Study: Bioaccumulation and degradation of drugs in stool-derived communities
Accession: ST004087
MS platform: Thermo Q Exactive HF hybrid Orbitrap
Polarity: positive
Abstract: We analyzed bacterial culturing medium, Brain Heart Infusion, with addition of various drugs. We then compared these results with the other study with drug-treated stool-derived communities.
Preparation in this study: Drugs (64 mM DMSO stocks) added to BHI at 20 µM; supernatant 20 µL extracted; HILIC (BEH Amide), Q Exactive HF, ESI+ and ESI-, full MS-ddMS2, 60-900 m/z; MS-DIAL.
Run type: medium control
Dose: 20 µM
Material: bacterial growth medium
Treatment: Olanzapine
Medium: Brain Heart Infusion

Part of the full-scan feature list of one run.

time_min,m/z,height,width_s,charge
2.01,241.100,3.6e5,5,-
2.01,285.124,3.6e5,5,-
2.01,475.266,3.2e5,2,-
2.02,419.215,3.0e6,2,-
2.02,239.139,1.4e6,3,1
2.02,554.330,9.2e5,4,1
2.02,310.187,8.5e5,2,-
2.02,607.320,6.4e5,2,-
2.02,165.113,5.0e5,3,-
2.02,196.108,3.2e5,2,-
2.03,223.094,4.5e6,2,-
2.03,489.365,3.6e6,2,1
2.03,61.296,1.7e6,3,-
2.03,163.123,1.3e6,3,-
2.03,328.166,1.2e6,2,1
2.03,61.297,1.2e6,3,-
2.03,246.183,9.0e5,3,-
2.03,366.225,6.5e5,2,-
2.03,113.048,6.3e5,2,-
2.03,345.111,6.2e5,3,-
2.03,429.307,5.9e5,4,-
2.03,267.169,5.3e5,4,-
2.03,207.113,4.9e5,5,-
2.03,408.249,4.9e5,3,-
2.03,152.071,4.2e5,2,-
2.03,453.282,4.1e5,2,-
2.03,717.455,4.0e5,3,-
2.03,612.351,3.6e5,3,-
2.03,170.104,3.3e5,2,-
2.03,197.129,4.6e6,3,1
2.03,216.098,2.4e6,5,-
2.03,303.239,2.2e6,3,1
2.03,374.171,1.1e6,4,1
2.03,561.313,8.5e5,3,-
2.03,584.320,8.2e5,2,-
2.03,287.142,8.1e5,4,-
2.03,531.329,6.2e5,2,-
2.03,137.071,5.5e5,2,-
2.03,289.224,3.2e5,2,-
2.04,327.239,8.1e5,3,-
2.04,332.208,7.0e5,2,-
2.04,166.134,6.2e5,5,-
2.04,644.413,6.1e5,3,1
2.04,319.185,5.1e5,3,-
2.04,259.129,5.0e5,4,-
2.04,128.071,4.8e5,17,-
2.04,692.398,4.8e5,4,-
2.04,199.071,4.6e5,5,-
2.04,240.102,4.5e5,2,-
2.04,87.100,3.6e5,6,-
2.04,98.060,3.3e5,4,-
2.05,452.251,1.8e6,5,1
2.05,228.171,1.4e6,2,-
2.05,540.376,9.8e5,3,1
2.05,348.156,7.6e5,3,-
2.05,244.097,4.7e5,2,-
2.05,417.250,4.3e5,4,-
2.05,228.123,4.1e5,3,-
2.05,378.239,2.9e6,3,1
2.05,249.091,1.3e6,3,-
2.05,401.276,9.7e5,3,1
2.05,496.324,8.9e5,3,1
2.05,126.078,7.0e5,2,-
2.05,523.361,5.2e5,2,-
2.05,225.160,4.2e5,2,-
2.05,436.292,4.0e5,3,-
2.05,186.112,3.7e5,3,-
2.06,498.329,1.8e6,3,1
2.06,232.118,1.4e6,3,-
2.06,445.245,1.2e6,5,2
2.06,233.059,6.4e5,5,-
2.06,228.098,6.3e5,3,-
2.06,101.071,6.1e5,6,-
2.06,392.182,5.7e5,3,-
2.06,684.372,4.6e5,2,-
2.06,411.224,3.8e5,3,-
2.06,316.187,3.7e5,4,-
2.06,296.197,3.5e5,5,-
2.06,148.061,3.5e5,7,-
2.07,194.092,4.7e6,2,1
2.07,140.071,3.0e6,2,-
2.07,268.129,2.3e6,2,1
2.07,131.118,1.8e6,4,-
2.07,174.124,1.4e6,3,-
2.07,213.123,1.1e6,3,-
2.07,151.087,1.1e6,2,-
2.07,415.292,9.2e5,5,1
2.07,359.208,7.2e5,3,-
2.07,678.419,6.0e5,2,-
2.07,324.145,5.0e5,2,-
2.07,157.097,4.8e5,3,-
2.07,126.066,4.8e5,2,-
2.07,435.260,4.8e5,3,-
2.07,243.080,4.4e5,3,-
2.07,429.234,3.8e5,7,-
2.07,240.123,3.6e5,2,-
2.07,635.328,3.5e5,2,-
2.07,124.087,4.2e6,9,-
2.07,171.113,3.0e6,3,1
2.07,113.071,1.7e6,3,-
2.07,155.118,1.2e6,2,-
2.07,282.192,1.2e6,2,-
2.07,239.085,1.1e6,3,-
2.07,238.119,9.0e5,2,-
2.07,106.087,7.6e5,2,-
2.07,185.128,7.6e5,3,-
2.07,532.313,6.7e5,2,-
2.07,154.109,6.2e5,2,-
2.07,273.144,5.3e5,3,-
2.08,636.339,4.5e6,4,1
2.08,314.092,3.7e6,3,1
2.08,377.146,2.1e6,3,1
2.08,210.113,1.6e6,3,-
2.08,172.097,1.1e6,3,-
2.08,270.218,8.4e5,3,-
2.08,414.224,6.6e5,3,-
2.08,285.155,5.1e5,2,-
2.08,708.429,4.9e5,3,1
2.08,150.066,4.7e5,3,-
2.08,126.092,4.2e5,2,-
2.08,288.101,3.6e5,2,-
2.09,273.127,2.4e6,2,-
2.09,319.165,1.1e6,4,1
2.09,143.118,7.2e5,3,-
2.09,90.092,5.6e5,4,-
2.10,176.128,1.3e6,2,-
2.10,252.182,1.0e6,2,-
2.10,147.076,7.5e5,2,-
2.10,337.223,7.2e5,3,-
2.10,218.139,5.5e5,4,-
2.10,643.382,3.3e5,2,-
2.10,132.113,4.6e6,2,-
2.10,388.292,1.6e6,3,-
2.10,199.144,1.2e6,5,-
2.10,159.113,1.1e6,2,-
2.10,247.129,6.2e5,5,-
2.10,154.098,5.5e5,3,-
2.11,485.345,4.4e6,2,1
2.11,269.088,4.2e6,3,-
2.11,564.351,3.4e6,2,1
2.11,443.250,1.7e6,2,-
2.11,739.413,1.2e6,2,-
2.11,215.139,1.2e6,3,-
2.11,213.087,1.1e6,3,-
2.11,449.274,1.1e6,2,-
2.11,301.223,8.2e5,2,-
2.11,293.233,7.6e5,2,-
2.11,465.247,7.1e5,2,-
2.11,447.260,7.1e5,7,1
2.11,226.155,6.8e5,2,-
2.11,215.085,4.4e5,3,-
2.12,407.239,3.7e6,3,1
2.12,503.200,2.7e6,2,1
2.12,110.071,2.7e6,2,-
2.12,60.064,1.6e6,11,-
2.12,256.202,1.4e6,2,-
2.12,82.054,1.3e6,2,-
2.12,271.165,1.2e6,4,-
2.12,576.350,1.1e6,2,-
2.12,207.124,1.0e6,3,-
2.12,280.166,5.2e5,4,-
2.12,385.208,5.2e5,6,-
2.12,249.160,5.1e5,4,-
2.12,69.706,4.5e5,4,-
2.12,158.154,4.1e5,21,-
2.12,80.025,4.1e5,21,-
2.12,456.245,3.9e5,2,-
2.12,245.129,3.8e5,5,-
2.12,238.191,3.5e6,2,1
2.12,231.116,2.9e6,9,-
2.12,562.335,2.3e6,2,1
2.12,673.319,1.4e6,2,1
2.12,282.192,1.2e6,2,-
2.12,150.077,9.9e5,2,-
2.12,233.103,9.8e5,2,-
2.12,386.276,8.8e5,4,-
2.12,287.171,8.3e5,2,-
2.12,431.232,7.9e5,4,-
2.12,482.297,7.6e5,2,-
2.12,70.066,6.6e5,2,-
2.12,387.260,6.2e5,2,-
2.12,134.118,5.0e5,2,-
2.12,156.835,4.7e5,3,-
2.12,267.134,4.3e5,2,-
2.12,305.150,4.0e5,2,-
2.12,185.092,3.8e5,4,-
2.12,327.141,3.7e5,2,-
2.12,217.108,3.5e5,6,-
2.13,169.097,2.4e6,3,-
2.13,649.332,1.2e6,4,1
2.13,694.414,9.2e5,2,-
2.13,314.179,8.3e5,3,-
2.13,69.705,6.7e5,4,-
2.13,350.207,6.6e5,3,-
2.13,544.314,5.4e5,2,-
2.13,394.234,5.3e5,4,-
2.13,400.292,5.1e5,3,-
2.13,282.182,4.9e5,8,-
2.13,210.123,4.3e5,5,-
2.13,226.119,3.3e5,2,-
